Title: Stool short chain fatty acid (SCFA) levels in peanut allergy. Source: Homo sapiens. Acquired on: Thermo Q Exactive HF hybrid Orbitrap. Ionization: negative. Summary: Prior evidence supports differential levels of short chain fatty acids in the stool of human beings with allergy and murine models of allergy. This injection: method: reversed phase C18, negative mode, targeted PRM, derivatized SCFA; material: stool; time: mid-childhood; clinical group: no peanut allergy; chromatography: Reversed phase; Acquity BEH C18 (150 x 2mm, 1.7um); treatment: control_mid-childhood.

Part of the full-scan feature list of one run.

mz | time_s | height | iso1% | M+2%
159.9379 | 620 | 7.1e3 | - | -
181.9309 | 620 | 6.2e3 | - | -
357.1549 | 620 | 2.7e4 | - | -
425.1248 | 620 | 9.8e3 | - | -
417.0817 | 620 | 9.4e3 | - | -
180.9286 | 620 | 8.3e3 | - | -
221.0812 | 620 | 7.2e3 | - | -
253.9031 | 620 | 7.2e3 | - | -
386.1719 | 620 | 6.4e3 | - | -
154.9950 | 620 | 6.3e3 | - | -
315.1597 | 620 | 2.2e4 | - | -
356.1146 | 620 | 1.8e4 | - | -
389.1311 | 620 | 1.3e4 | - | -
339.1807 | 620 | 1.3e4 | - | -
209.9346 | 620 | 7.7e3 | - | -
244.9848 | 620 | 6.8e3 | - | -
444.8905 | 620 | 6.7e3 | - | -
215.0506 | 621 | 1.8e4 | - | -
327.2171 | 621 | 1.1e4 | - | -
261.9187 | 621 | 6.5e3 | - | -
270.0883 | 621 | 6.5e3 | - | -
353.1424 | 621 | 2.7e4 | - | -
361.1652 | 621 | 1.2e4 | - | -
336.8554 | 621 | 7.7e3 | - | -
241.1051 | 621 | 6.9e3 | - | -
329.2329 | 621 | 6.2e3 | - | -
283.1521 | 621 | 8.8e3 | - | -
235.8607 | 621 | 7.8e3 | - | -
312.8583 | 621 | 6.5e3 | - | -
173.0444 | 621 | 6.2e3 | - | -
169.8326 | 622 | 1.1e4 | - | -
217.1437 | 622 | 8.1e3 | - | -
244.1537 | 622 | 7.5e3 | - | -
342.9470 | 622 | 7.3e3 | - | -
174.9130 | 622 | 1.3e4 | - | -
315.8327 | 622 | 6.8e3 | - | -
394.1381 | 622 | 7.8e3 | - | -
162.0185 | 622 | 7.3e3 | - | -
210.0635 | 622 | 6.7e3 | - | -
215.1645 | 622 | 2.0e4 | - | -
440.2297 | 622 | 1.1e4 | - | -
461.1225 | 622 | 8.3e3 | - | -
360.8574 | 622 | 8.3e3 | - | -
256.8458 | 622 | 7.8e3 | - | -
223.9013 | 622 | 7.5e3 | - | -
309.8561 | 622 | 7.5e3 | - | -
325.9006 | 622 | 7.3e3 | - | -
239.1282 | 622 | 6.4e3 | - | -
246.1633 | 622 | 6.3e3 | - | -
249.0148 | 622 | 6.2e3 | - | -
379.0791 | 623 | 1.4e4 | - | -
486.2353 | 623 | 1.2e4 | - | -
253.1440 | 623 | 7.7e3 | - | -
285.2067 | 623 | 8.1e3 | - | -
179.9017 | 623 | 7.1e3 | - | -
174.0009 | 623 | 6.5e3 | - | -
325.2879 | 623 | 6.5e3 | - | -
240.1257 | 623 | 6.4e3 | - | -
322.9038 | 623 | 6.3e3 | - | -
314.9235 | 623 | 6.3e3 | - | -
213.0144 | 624 | 1.5e4 | - | -
313.1748 | 624 | 9.2e3 | - | -
227.1282 | 624 | 7.0e3 | - | -
218.9336 | 624 | 7.2e3 | - | -
430.8601 | 624 | 6.7e3 | - | -
233.9462 | 624 | 7.3e3 | - | -
247.8896 | 624 | 6.9e3 | - | -
410.1615 | 624 | 6.5e3 | - | -
174.9960 | 625 | 1.6e4 | - | -
377.1399 | 625 | 8.7e3 | - | -
243.9555 | 625 | 7.9e3 | - | -
271.1910 | 625 | 7.6e3 | - | -
263.8890 | 625 | 7.3e3 | - | -
328.8940 | 625 | 6.5e3 | - | -
439.1404 | 625 | 6.4e3 | - | -
219.9493 | 625 | 6.8e3 | - | -
430.9277 | 625 | 6.3e3 | - | -
439.1769 | 625 | 6.2e3 | - | -
171.1016 | 625 | 8.3e3 | - | -
426.8477 | 626 | 6.5e3 | - | -
423.1819 | 626 | 1.4e4 | - | -
357.1905 | 626 | 8.4e3 | - | -
221.0812 | 626 | 1.9e4 | - | -
484.2196 | 626 | 1.8e4 | - | -
397.2226 | 626 | 1.4e4 | - | -
314.1675 | 626 | 7.9e3 | - | -
265.1416 | 626 | 7.6e3 | - | -
305.9172 | 626 | 7.5e3 | - | -
297.0633 | 626 | 2.3e4 | - | -
246.1634 | 626 | 7.0e3 | - | -
159.1014 | 627 | 7.6e3 | - | -
198.9217 | 627 | 6.1e3 | - | -
299.1858 | 627 | 2.1e4 | - | -
397.1155 | 627 | 1.2e4 | - | -
283.1547 | 627 | 1.1e4 | - | -
351.2173 | 627 | 9.0e3 | - | -
329.0886 | 628 | 1.6e4 | - | -
447.1266 | 628 | 1.1e4 | - | -
325.9005 | 628 | 7.2e3 | - | -
247.8896 | 628 | 6.4e3 | - | -
